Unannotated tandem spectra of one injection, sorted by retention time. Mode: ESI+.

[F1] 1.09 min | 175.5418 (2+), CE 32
mz,intensity
100.9912,100
84.9598,91
128.9860,80
146.9967,58
56.9651,38
165.0073,25
116.0709,19
134.0447,12
70.0654,12
60.0560,12
88.0391,7
139.5306,7
105.9350,7
158.0924,6
101.0232,5
119.0019,5
130.0992,4
130.5260,4

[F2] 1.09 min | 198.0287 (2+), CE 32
mz,intensity
144.0019,100
152.0710,52
100.9913,50
124.9661,37
144.9977,36
130.0102,36
170.0174,32
180.1033,29
95.0604,29
152.9577,29
139.0153,29
235.0132,24
165.0063,24
154.1347,24
140.0349,19
152.1065,19
217.0024,19
170.9650,18
145.0199,18
153.0123,17
179.9720,15
180.0685,15
128.9859,14
116.0125,14
146.9962,14
151.9765,13
143.0018,13
109.0048,12

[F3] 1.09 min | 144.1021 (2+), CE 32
mz,intensity
99.0442,100
98.0602,70
126.0551,51
144.1011,34
116.9635,31
71.0492,30
98.0965,28
109.0285,28
127.0389,27
84.0446,26
69.0337,22
72.9373,21
56.9425,20
72.0446,17
81.0338,16
100.9682,16
83.0492,16
83.0126,15
90.9473,15
97.0280,14
70.9576,14
114.0543,13
96.0437,12
118.9419,12
101.0229,12
70.0649,11
98.0229,11
74.9521,11

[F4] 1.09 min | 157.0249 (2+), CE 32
mz,intensity
130.9820,100
139.0026,39
157.0278,32
111.0071,31
111.0749,29
85.0041,15
116.9666,14
169.0013,12
129.0769,12
121.0146,10
112.9724,9
150.9903,9
72.0559,8
132.9796,8
205.0012,8
55.0183,7
110.0716,7
102.0668,7
94.0091,6
128.9866,6
104.9837,6
112.0087,6
68.9970,5
114.9691,5
129.1024,5
85.0280,5
126.0296,4
223.0114,4

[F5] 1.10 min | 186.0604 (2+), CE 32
mz,intensity
138.0550,100
126.0550,53
144.0656,52
168.0656,24
136.0617,12
98.0601,10
84.0444,9
96.0445,8
97.0284,5
109.0283,5
127.0387,5
177.5474,4

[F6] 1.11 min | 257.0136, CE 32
mz,intensity
156.9978,100
184.9924,74
203.0032,64
130.9821,34
110.0710,7
112.9711,6
184.9518,6

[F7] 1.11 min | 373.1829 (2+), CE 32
mz,intensity
373.1816,100
129.1023,22
286.1514,21
240.1353,10
268.1402,5
84.0806,5
84.0446,4
251.1134,4
209.0912,4
195.0770,3
70.0652,3
222.1228,3
112.0876,3
356.1578,3
115.0867,2
272.1320,2
116.0707,2
110.0707,2
181.0964,2
106.0498,2
227.1041,2
254.9996,2
113.0708,2
226.1220,1
355.1700,1
93.3008,1
93.2883,1
136.0777,1

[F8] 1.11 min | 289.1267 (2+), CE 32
mz,intensity
129.1025,100
84.0444,74
84.0809,62
74.0601,46
60.0447,32
106.0499,27
130.0507,19
289.1284,18
203.1015,18
271.1147,18
240.1357,17
154.0503,16
102.0555,16
56.0499,15
262.1134,14
218.1499,12
291.1668,12
347.1934,12
248.1141,12
257.1190,11
136.0403,10
244.1296,10
108.0447,10
185.0926,9
476.2317,9
147.0765,9
231.0968,9
227.1066,8

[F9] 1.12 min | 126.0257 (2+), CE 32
mz,intensity
84.0445,100
108.0444,29
98.0601,15
109.0277,13
126.0232,11
80.0497,10
96.0446,10
81.0327,7
82.0659,5
70.0644,5

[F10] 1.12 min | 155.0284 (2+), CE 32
mz,intensity
83.0077,100
128.9861,79
146.9974,77
201.0076,65
119.0184,60
74.0018,50
110.9753,50
110.0130,46
100.9909,41
92.0123,34
165.0078,34
219.0183,31
55.0183,25
110.0725,22
177.4114,19
83.1994,17

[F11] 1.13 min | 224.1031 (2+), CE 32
mz,intensity
226.0435,100
110.0714,69
84.0445,61
130.0500,56
273.1351,32
301.1300,32
208.0333,29
107.0492,24
228.1134,19
412.1599,10
210.0129,8
136.0758,7
228.0225,6
288.1092,6
83.0604,5
302.1341,5
318.1545,4
138.0661,4
306.1198,4
146.0608,4

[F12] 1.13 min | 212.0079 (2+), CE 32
mz,intensity
179.9998,100
156.9972,87
147.9918,60
134.0048,54
135.0021,47
144.0074,42
125.0004,34
158.9953,34
101.9968,28
140.9858,18
248.9917,18
92.9917,16
149.9894,14
189.0049,12
111.0020,12
167.9997,11
170.9942,11
115.9945,11
89.0073,11
180.5015,11
181.9971,10
122.0126,10
166.9655,9
80.0019,9
184.9758,9
136.9995,8
135.9916,8
166.0023,8

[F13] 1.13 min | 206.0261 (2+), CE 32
mz,intensity
138.0076,100
129.0029,62
140.0598,23
138.0553,22
126.0550,18
116.0126,14
147.0127,14
140.0048,13
161.0098,13
138.5099,12
125.0175,12
92.9922,11
134.0043,10
146.0686,9
107.0484,8
170.0730,8
116.0528,8
188.0864,8
152.0043,7
117.0021,7
115.0050,7
101.9968,6
119.0186,6
127.9568,6
100.9903,6
124.9990,6
199.6443,6
128.0585,6

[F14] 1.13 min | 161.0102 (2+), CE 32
mz,intensity
101.0236,100
143.0344,63
113.0235,34
111.0031,28
101.9964,25
119.0344,22
97.0286,20
129.0191,19
83.0073,16
146.9961,16
115.0389,16
124.9920,15
117.0016,14
115.0056,14
138.0082,13
55.0182,13
165.0072,12
92.9917,11
68.9976,11
128.9854,11
100.9914,11
99.0078,10
125.0238,9
140.9857,9
143.0056,9
110.9754,9
69.0336,9
57.0341,8

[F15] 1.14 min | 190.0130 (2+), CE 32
mz,intensity
144.1028,100
140.0061,39
144.0662,22
158.0198,14
148.4937,14
100.0393,13
98.0963,13
102.0552,10
101.9970,10
146.0442,9
135.0043,8
139.0037,7
112.0113,7
111.0043,7
134.0055,7
134.5072,6
157.4993,6
156.0302,6
130.0503,6
98.0605,6
130.0869,6
158.9969,5
110.0239,5
162.9693,5
89.0074,5
56.0500,5
84.0813,5
102.4986,5

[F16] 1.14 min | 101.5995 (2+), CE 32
mz,intensity
60.0447,100
85.0286,18
56.0498,16
68.9974,15
87.0681,10
72.0806,7
71.0735,6
84.0446,5

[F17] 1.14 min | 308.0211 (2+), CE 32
mz,intensity
212.0079,100
179.9999,84
189.0051,59
181.9971,18
156.9950,18
147.9918,18
129.0187,17
135.0019,16
144.0078,15
212.5094,12
167.0100,11
125.0010,11
134.0051,9
158.9956,9
139.0022,9
180.5016,9
189.5064,8
230.9796,8
248.9920,7
175.0249,7
186.9915,7
147.0297,6
115.9956,5
140.9862,5
191.0031,5
149.9902,5
170.9963,5
122.0134,4

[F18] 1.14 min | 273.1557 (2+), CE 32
mz,intensity
129.1024,100
258.1448,88
209.0919,78
72.0808,65
110.0717,53
87.0553,53
256.1305,51
84.0808,44
235.1245,33
228.1133,33
257.1602,33
147.1129,28
212.6132,27
431.2637,26
88.0395,25
275.1698,25
130.0866,24
240.1338,24
226.1188,21
237.0878,21
101.0712,19
167.0809,19
239.1512,16
157.0980,15
110.0242,14
256.6295,14
84.0443,13
83.0602,12

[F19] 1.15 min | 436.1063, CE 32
mz,intensity
244.0794,100
215.0164,25
159.9657,17
143.9713,13
87.9446,13
88.9527,9
103.9392,7
391.9890,7
70.9421,7
130.9633,7
171.9653,7
147.9666,6
129.1032,6
129.9559,6
84.0811,6
110.0719,6
185.9455,5
84.0445,5
226.0692,5
105.9560,4
60.0449,4
345.9855,4
189.9779,4

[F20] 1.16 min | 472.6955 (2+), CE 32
mz,intensity
423.7071,100
408.7018,35
424.2084,33
414.7020,15
175.1192,12
409.2019,10
70.0653,9
472.6959,7
166.1140,7
112.0871,6
415.2011,6
230.6354,5

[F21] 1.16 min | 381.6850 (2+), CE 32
mz,intensity
203.1027,100
74.0601,91
129.1023,85
231.0980,54
84.0445,53
532.2729,37
84.0807,32
140.0706,30
240.1343,28
187.0706,23
102.0549,22
56.0498,19
185.0915,19
381.6833,17
168.0640,17
101.0712,16
204.1022,13
440.2148,13
195.1142,11
213.0860,10
329.1821,10
186.0860,10
403.2297,9
76.0397,9
372.6753,9
200.1034,8
311.1740,8
373.1751,7

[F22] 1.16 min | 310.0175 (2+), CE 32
mz,intensity
118.0863,100
72.0808,42
214.0035,15
181.9966,12
84.0811,7
191.0027,7

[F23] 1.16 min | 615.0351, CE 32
mz,intensity
423.0088,100
248.9919,84
404.9976,83
124.9913,82
143.0018,59
186.9914,57
205.0018,55
267.0023,29
98.9754,29
317.0191,26
168.9810,25
84.9596,20
161.0122,17
223.0130,16
361.0090,15
318.9996,13
230.9772,12
211.0269,11
158.9969,11
386.9872,11
56.9652,10
140.9856,9
115.0066,9
342.9967,9
116.9862,9
255.0173,8
299.0063,8
126.9706,8

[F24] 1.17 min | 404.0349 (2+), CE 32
mz,intensity
212.0081,100
180.0009,31
189.0060,28
423.0131,15
129.0192,12
124.9909,9
320.7252,8
132.0428,8
162.6895,7
89.0033,6

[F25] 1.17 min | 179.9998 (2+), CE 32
mz,intensity
101.9969,100
111.0023,73
162.0765,65
84.0446,38
147.9912,28
92.9921,25
184.9761,24
72.0444,22
144.0663,21
202.9870,19
134.0047,19
134.0710,19
124.9995,18
126.0553,12
89.0072,11
60.0447,11
158.9967,10
134.0957,10
85.0285,9
98.0604,9
140.9860,9
156.9977,8
114.0551,8
135.9923,7
166.9627,7
127.0396,7
143.0018,6
152.0699,6

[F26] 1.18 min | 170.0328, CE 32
mz,intensity
142.0434,100
153.0120,62
127.0331,26
141.0406,22
126.0289,6
152.0092,6
99.0375,6
98.0349,4

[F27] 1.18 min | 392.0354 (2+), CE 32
mz,intensity
212.0080,100
149.0233,32
169.0353,31
179.9999,28
189.0048,24
159.9657,23
87.9446,13
143.9715,13
88.9524,10
129.0188,10
84.0446,10
212.5103,8
156.9975,8
130.9627,7
103.9396,7
110.0715,7
423.0086,7
147.9661,7
135.0022,6
144.0085,6
248.9935,6
175.0245,6
171.9659,6
185.9450,6
186.9908,6
405.0031,6
147.0301,6
105.9553,5

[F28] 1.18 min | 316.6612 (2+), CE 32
mz,intensity
84.0808,100
60.0447,62
110.0718,57
394.6913,51
136.0758,42
308.1472,37
316.6615,33
70.0654,23
175.1198,16
395.1917,15
319.1379,15
129.1022,15
143.0025,14
182.0816,13
203.6145,13
124.9909,12
84.0445,11
380.6942,11
165.0549,10
308.6493,10
205.0024,10
116.0710,10
166.1145,10
230.6360,9
277.1392,9
112.0873,8
504.2129,8
248.9920,8

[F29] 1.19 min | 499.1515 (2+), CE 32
mz,intensity
413.1467,100
450.6667,81
435.1596,74
413.6482,72
112.0873,57
426.1532,56
435.6601,45
175.1181,39
426.6519,37
70.0652,35
87.0790,31
428.6530,30
404.6348,29
218.5720,27
350.6270,26
695.2104,24
119.0690,24
475.1395,24
417.6407,23
383.6319,22
462.9072,22
313.1108,22
441.6599,21
405.1336,21
110.0719,21
99.0557,20
484.1480,19
86.0710,17

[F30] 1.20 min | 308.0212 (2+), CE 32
mz,intensity
212.0078,100
179.9998,78
189.0052,60
147.9919,18
181.9969,18
156.9944,18
129.0184,17
144.0075,15
135.0023,14
212.5096,14
124.9978,11
167.0097,11
158.9954,10
134.0053,9
139.0025,9
248.9919,8
189.5072,8
175.0230,7
147.0292,7
230.9796,7
191.0036,6
186.9912,6
140.9859,6
180.5015,6
115.9944,5
149.9887,5
101.9970,4

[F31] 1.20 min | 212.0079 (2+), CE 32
mz,intensity
180.0000,100
156.9973,84
147.9919,65
134.0051,52
135.0023,45
144.0076,39
125.0005,34
158.9954,31
101.9971,24
140.9857,17
248.9922,16
92.9917,16
149.9896,15
189.0058,14
115.9945,13
181.9978,12
166.9653,11
168.0002,11
170.9939,11
180.5011,10
80.0021,10
111.0018,10
230.9818,9
122.0126,9
136.9999,8
89.0070,8
184.9772,8
166.0037,8

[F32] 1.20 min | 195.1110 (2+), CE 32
mz,intensity
175.1192,100
152.0708,33
127.0868,26
88.0394,20
187.1081,12
274.1870,12
72.0809,11
116.0707,10
60.0559,9
110.0238,8
70.0653,8
99.0918,8
158.0924,7
176.1217,6
130.0978,5
98.0237,5
55.0546,4

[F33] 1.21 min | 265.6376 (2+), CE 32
mz,intensity
243.6430,100
74.0601,46
175.1194,33
166.1144,25
132.9588,24
202.9635,23
244.1449,23
246.9528,22
160.9532,22
70.0652,22
90.9478,21
130.9791,19
283.0302,15
72.9371,13
120.0657,13
84.0442,13
112.0867,12
178.9635,10
102.9476,10
110.0596,9
269.1256,9
222.1211,9
150.9690,9
213.6242,8
192.1049,8
174.9683,7
235.1306,7
248.1124,6

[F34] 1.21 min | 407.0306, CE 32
mz,intensity
215.0164,100

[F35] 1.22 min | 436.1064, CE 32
mz,intensity
244.0794,100
215.0165,23
159.9657,9
143.9715,6
226.0697,5
87.9447,5
130.9634,5
88.9523,5
156.9796,4

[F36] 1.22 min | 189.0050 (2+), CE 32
mz,intensity
139.0027,100
147.9919,33
101.9969,31
157.0176,30
111.0048,25
134.0049,20
158.9961,17
89.0073,14
125.0008,13
135.0022,11
184.9759,9
92.9916,9
202.9863,7
118.0755,7
140.9853,7
177.0077,7
135.9917,7
144.0074,6
72.0809,5
149.9894,5
143.0051,5
56.9651,5
115.0068,5
68.9972,4
156.9937,4
98.0126,4
166.9652,4

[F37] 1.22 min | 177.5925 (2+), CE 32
mz,intensity
175.1191,100
152.0708,79
110.0238,67
98.0236,35
70.0652,31
116.0709,25
60.0559,23
141.0065,22
55.0545,21
131.0228,18
130.0979,14
158.0929,13
129.0180,13
139.0027,8
88.0217,8
80.0135,7
95.0128,7
153.0738,6
111.0074,6
114.0370,5
160.0428,5
132.0652,5
68.9970,5
112.0873,5
159.9469,5
108.0782,5
113.0119,4
201.0983,4

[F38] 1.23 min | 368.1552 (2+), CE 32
mz,intensity
118.0865,100
60.0447,47
72.0808,38
433.2033,31
359.6534,23
175.1198,23
304.1597,23
368.1563,19
307.6232,17
534.2459,17
263.0425,16
203.0646,16
105.0661,14
110.0710,12
325.1408,11
176.0339,11
102.0553,10
84.0446,10
116.0701,10
84.0806,9
272.0493,9
168.0629,8
649.2521,8
316.1331,8
188.0908,8
350.1523,8
269.1203,7
157.0597,7

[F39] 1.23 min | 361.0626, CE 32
mz,intensity
169.0357,100
186.9921,6
215.0183,6
168.9837,4

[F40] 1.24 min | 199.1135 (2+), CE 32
mz,intensity
86.0965,100
249.0980,35
110.0715,27
156.0770,27
221.1035,23
267.1088,21
248.1148,19
220.1186,17
181.0712,15
69.0701,12
266.1245,10
157.0714,7
129.0658,7
176.0810,6
135.0274,4

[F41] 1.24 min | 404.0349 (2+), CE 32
mz,intensity
212.0079,100
179.9998,36
189.0053,28
212.5102,9
156.9985,9
129.0180,8
144.0068,8
175.0252,7
147.9927,7
147.0299,6
423.0084,6
386.2255,6
167.0105,6
248.9917,5
181.9994,5
135.0029,5
158.9957,4
211.9617,4
134.0055,4

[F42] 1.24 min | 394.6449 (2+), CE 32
mz,intensity
161.9611,100
145.9662,88
89.9401,68
187.9405,65
131.9505,55
173.9614,54
143.9508,47
345.6555,40
90.9481,37
132.9584,36
105.9351,36
72.9372,33
149.9613,30
71.9295,26
60.0446,26
329.9663,24
143.9868,22
205.9509,20
102.9481,20
155.9508,19
213.9940,18
129.9709,18
55.9347,17
347.9794,16
303.9880,14
115.9558,14
147.9823,14
118.9429,13

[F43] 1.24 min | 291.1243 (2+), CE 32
mz,intensity
129.0184,100
175.0239,80
147.0290,57
157.0135,43
134.0448,38
139.0028,38
88.0394,25
175.1194,22
130.0509,13
193.0349,11
161.9617,9
98.9844,9
158.0459,9
262.9690,9
177.5932,8
89.9403,6
111.0089,6
195.1115,6
116.0346,6
90.9482,6
173.9620,6
145.9664,6
158.9594,5
84.0810,5
128.9847,5
200.9677,5
165.1007,5
187.1080,5

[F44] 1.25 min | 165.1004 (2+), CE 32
mz,intensity
129.0184,100
104.9634,53
118.9426,47
90.9477,33
99.0920,27
175.1196,27
132.9581,23
136.9536,22
72.9373,20
150.9691,20
74.9529,19
127.0872,18
88.9688,12
85.0394,12
70.0653,12
68.9971,11
116.0704,10
122.9736,10
120.0808,8
88.9319,8
87.0075,8
82.0649,8
101.9966,8
72.0805,7
111.0062,7
60.0562,6
146.9376,5
69.0337,5

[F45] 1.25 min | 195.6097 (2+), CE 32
mz,intensity
175.1191,100
152.0709,32
127.0865,29
88.0398,18
274.1880,12
72.0808,12
116.0709,10
187.1085,9
99.0919,8
60.0556,8
70.0655,7
176.1220,6
110.0234,6
158.0918,5
70.0285,4
221.5564,4

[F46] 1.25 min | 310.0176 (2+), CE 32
mz,intensity
118.0864,100
214.0045,49
72.0809,42
181.9966,37
191.0022,27
213.5100,14
129.0182,13
158.9936,10
181.5017,9
146.0048,9
213.0096,9
136.0011,8
183.9954,8
181.0016,7
149.9884,7
292.0969,7
190.5071,6
169.0069,6
190.0079,6
212.5103,6
180.5027,5
182.4994,5
191.5028,5
157.0130,5
175.0238,4
252.9854,4
136.9989,4

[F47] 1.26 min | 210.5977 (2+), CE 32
mz,intensity
156.0771,100
74.0602,48
129.0184,47
110.0715,46
175.0244,33
56.0498,26
157.0138,21
147.0293,21
139.0031,20
301.1273,19
319.1405,19
84.0445,16
136.0757,11
58.0656,8
299.1146,7
157.0808,6
345.1218,5
166.0620,4
193.0367,4
273.1346,4
302.1272,4
228.1156,4

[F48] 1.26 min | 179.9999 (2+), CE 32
mz,intensity
101.9970,100
111.0022,76
162.0763,51
202.9866,27
184.9769,26
125.0006,24
134.0050,24
92.9916,22
84.0443,22
72.0447,20
147.9919,19
89.0073,18
158.9980,16
56.9655,12
135.9930,11
126.0568,11
144.0680,11
134.0977,10
140.9876,10
177.0095,9
143.0036,9
115.9945,8
98.0605,8
115.0072,8
156.9985,8
60.0450,7
162.9939,7
85.0286,6

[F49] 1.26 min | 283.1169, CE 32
mz,intensity
151.0802,100
150.0777,76
268.9795,10

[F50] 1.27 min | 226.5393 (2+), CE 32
mz,intensity
228.9994,100
209.0563,98
228.0427,67
139.0506,65
167.0455,48
84.0445,26
181.0611,21
210.9899,18
164.0816,15
180.0764,15
126.0545,13
139.5312,11
192.9803,11
230.0045,10
116.0709,9
130.5257,9
157.0600,8
102.0549,8
60.0447,8
208.0315,8
182.0929,8
98.9760,7
247.0142,7
230.9971,6
248.9951,6
153.0666,5
194.5315,5
143.0020,5

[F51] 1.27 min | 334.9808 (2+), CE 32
mz,intensity
238.9676,100
216.9780,58
202.9743,48
179.9724,27
193.9701,23
166.9832,20
130.9788,19
158.9738,17
239.4661,16
132.9577,14
128.9987,13
264.9634,13
90.9471,11
195.9653,11
170.9658,11
160.9515,9
157.9766,9
246.9503,9
144.9863,9
129.0183,8
198.9687,8
211.9761,8
150.9689,8
215.9648,8
317.0842,8
299.1971,7
317.2076,6
102.9470,6

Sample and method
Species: Homo sapiens
Mass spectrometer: Thermo Q Exactive HF-X Orbitrap
Birth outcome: Live birth
Material: seminal plasma
Clinical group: low semen quality
Run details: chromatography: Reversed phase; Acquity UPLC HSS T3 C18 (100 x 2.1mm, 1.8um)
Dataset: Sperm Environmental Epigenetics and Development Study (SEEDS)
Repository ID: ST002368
